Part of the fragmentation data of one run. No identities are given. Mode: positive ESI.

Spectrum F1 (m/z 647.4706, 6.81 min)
peak_mz: 647.4709 643.9157 644.4174 644.9155 645.4419 133.0843 89.0590 184.0824 221.1407 199.1236 233.1328 177.1132
RA: 100.0 19.1 11.9 3.7 2.6 2.3 1.4 0.7 0.7 0.6 0.6 0.6

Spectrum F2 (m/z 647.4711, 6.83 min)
peak_mz: 647.4706 643.9161 644.4155 644.9129 645.4533 177.1131 89.0604 283.2621 133.0853 643.4149 644.5071 184.0741 131.0651
RA: 100.0 14.2 8.0 3.8 2.1 1.7 1.7 1.4 1.3 1.2 0.7 0.7 0.6

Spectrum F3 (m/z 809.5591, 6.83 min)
peak_mz: 809.5596 805.6094 806.6138 807.5366 805.5106 807.4930
RA: 100.0 1.6 0.8 0.6 0.6 0.6

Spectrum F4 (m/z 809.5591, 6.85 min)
peak_mz: 809.5592 807.5406 805.5903 806.6085
RA: 100.0 1.0 0.8 0.6

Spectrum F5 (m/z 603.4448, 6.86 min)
peak_mz: 603.4445 599.8892 600.3884 600.8951 283.2629 89.0591 177.1124 601.4329 133.0852 601.3785 131.0680 600.4893 290.2262 117.0911
RA: 100.0 16.0 13.2 3.4 2.0 2.0 1.8 1.8 1.2 1.0 0.7 0.6 0.6 0.6

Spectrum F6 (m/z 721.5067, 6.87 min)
peak_mz: 721.5071 719.4866
RA: 100.0 1.1

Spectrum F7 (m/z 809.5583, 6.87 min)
peak_mz: 809.5588 806.6110 805.5280 805.6113 807.5227 807.4512
RA: 100.0 0.8 0.7 0.7 0.7 0.5

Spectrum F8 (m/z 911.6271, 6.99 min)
peak_mz: 911.6287 907.5939 908.5915 909.6098 89.0577 907.6932 908.6794 909.5272 908.5229
RA: 100.0 4.6 3.4 1.7 1.3 1.0 0.9 0.6 0.5

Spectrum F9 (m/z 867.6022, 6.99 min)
peak_mz: 867.6010 863.5632 865.5780 864.5710 863.6460 864.6563 133.0870
RA: 100.0 3.2 2.1 2.0 1.7 0.8 0.6

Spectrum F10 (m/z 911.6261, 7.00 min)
peak_mz: 911.6263 907.5916 908.5952 907.6650 908.6779 909.6019 133.0869
RA: 100.0 4.1 2.6 2.2 1.4 1.1 0.8

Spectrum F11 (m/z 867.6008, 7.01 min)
peak_mz: 867.6019 863.5713 864.5692 865.5903 863.6443 133.0848 865.6399
RA: 100.0 2.9 2.2 1.9 1.4 0.6 0.6

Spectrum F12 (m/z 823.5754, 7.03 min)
peak_mz: 823.5746 819.6284 820.5439 821.5591 819.5580 820.6344
RA: 100.0 1.6 1.4 1.2 1.1 0.7

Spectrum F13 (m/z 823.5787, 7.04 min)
peak_mz: 823.5745 819.5458 820.5471 821.5471 819.6213 89.0604 184.0708 177.1102 820.6221
RA: 100.0 2.4 2.0 1.8 1.4 0.8 0.6 0.6 0.5

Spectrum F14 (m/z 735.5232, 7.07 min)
peak_mz: 735.5225 733.4980 732.4897 733.4445 732.5694 283.2650
RA: 100.0 1.5 1.1 0.9 0.8 0.7

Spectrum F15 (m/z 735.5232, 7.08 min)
peak_mz: 735.5231 733.5085 732.4971 731.4871
RA: 100.0 1.6 1.4 1.1

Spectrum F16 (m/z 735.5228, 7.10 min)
peak_mz: 735.5228 733.5013 732.4933 732.5776 89.0597
RA: 100.0 1.9 1.3 0.6 0.6

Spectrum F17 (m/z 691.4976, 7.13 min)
peak_mz: 691.4970 689.4741 688.4697 688.5429
RA: 100.0 1.8 1.3 0.7

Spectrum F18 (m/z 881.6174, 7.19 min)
peak_mz: 881.6162 878.5455 877.5450 879.5969 877.6744 309.2790 89.0592 310.2895 283.2589 184.0704 467.3708 609.3934
RA: 100.0 2.8 2.6 2.4 1.9 1.5 0.7 0.7 0.7 0.7 0.5 0.5

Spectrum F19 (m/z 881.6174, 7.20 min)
peak_mz: 881.6159 877.5425 309.2749 878.5439 877.6679 879.5844 879.5168 133.0863 878.6699 283.2659 182.0899 878.0432 177.1148 275.1540
RA: 100.0 1.9 1.5 1.5 1.3 1.2 0.9 0.8 0.8 0.8 0.6 0.5 0.5 0.5

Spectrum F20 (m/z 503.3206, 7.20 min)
peak_mz: 503.3193 501.3741 283.2626 89.0583 133.0832 307.2714 284.2676 177.1140 501.3051 329.3073
RA: 100.0 89.5 29.9 9.3 8.5 6.2 4.7 4.3 3.8 3.0

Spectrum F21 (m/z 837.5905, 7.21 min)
peak_mz: 837.5905 833.5198 835.5776 309.2817 835.4938 834.5405 834.0343 89.0598 833.5844 833.6379 834.6288 283.2593 147.1033
RA: 100.0 2.7 1.8 1.4 1.3 1.1 0.9 0.8 0.7 0.7 0.6 0.5 0.5

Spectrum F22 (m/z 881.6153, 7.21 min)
peak_mz: 881.6158 879.5473 878.5472 879.6030 309.2758 878.6671 877.6496 877.5582 878.5948 877.5330 879.0871 184.0691 89.0585
RA: 100.0 2.2 1.9 1.7 1.6 1.5 1.3 1.1 1.0 1.0 0.7 0.6 0.5

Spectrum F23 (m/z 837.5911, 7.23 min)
peak_mz: 837.5908 833.5231 834.5250 835.5717 834.6431 834.0244 309.2782 833.6219 283.2666 89.0587 835.6368
RA: 100.0 2.0 1.9 1.8 1.3 1.2 1.2 0.9 0.6 0.6 0.5

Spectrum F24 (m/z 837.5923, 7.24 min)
peak_mz: 837.5900 835.5569 833.6410 835.5148 833.5226 309.2734 834.5176 834.5624 835.8578 834.6413 133.0869 177.1134
RA: 100.0 1.4 1.2 1.1 1.1 0.9 0.8 0.7 0.6 0.6 0.6 0.6

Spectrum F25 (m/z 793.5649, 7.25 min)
peak_mz: 793.5649 791.5361 790.0131 790.5291 789.5072 790.5014 283.2644 789.6041 309.2774 215.1258 133.0888 790.6245 789.4556 791.6118
RA: 100.0 2.1 1.8 1.8 1.6 1.6 1.4 1.3 1.2 1.0 0.9 0.8 0.7 0.6

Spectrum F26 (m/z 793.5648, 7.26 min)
peak_mz: 793.5638 309.2786 791.5382 789.4987 790.5012 791.4841 283.2649 790.0015 89.0592 789.5660 789.6252 790.4532 310.2821 133.0831
RA: 100.0 2.2 1.7 1.4 1.4 1.4 1.0 1.0 0.8 0.8 0.7 0.7 0.6 0.6

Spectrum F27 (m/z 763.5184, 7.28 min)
peak_mz: 763.5184 283.2645 507.2772 759.5660 284.2669 760.5715 761.5336
RA: 100.0 1.3 0.9 0.9 0.9 0.5 0.5

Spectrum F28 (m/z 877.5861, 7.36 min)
peak_mz: 877.5845 874.6342 310.2766 875.5650 873.6290 595.3285 309.2757 875.6246 874.5629 873.5739 876.0739 815.6188 131.1040 133.0856
RA: 100.0 1.8 1.7 1.6 1.5 1.4 1.3 1.0 0.9 0.7 0.7 0.7 0.6 0.6

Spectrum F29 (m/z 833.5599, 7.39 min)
peak_mz: 833.5586 310.2823 89.0599 309.2773 830.6165 831.5452 184.0726 551.3015 831.6166 829.5999 133.0840 323.2484 113.1339 817.6030
RA: 100.0 2.6 2.2 2.1 1.7 1.1 1.0 1.0 0.9 0.9 0.9 0.8 0.7 0.7

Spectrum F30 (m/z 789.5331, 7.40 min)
peak_mz: 789.5330 309.2764 310.2809 785.5737 786.5765 787.5067 507.2739 727.5562
RA: 100.0 1.7 1.5 1.4 1.0 0.8 0.8 0.5
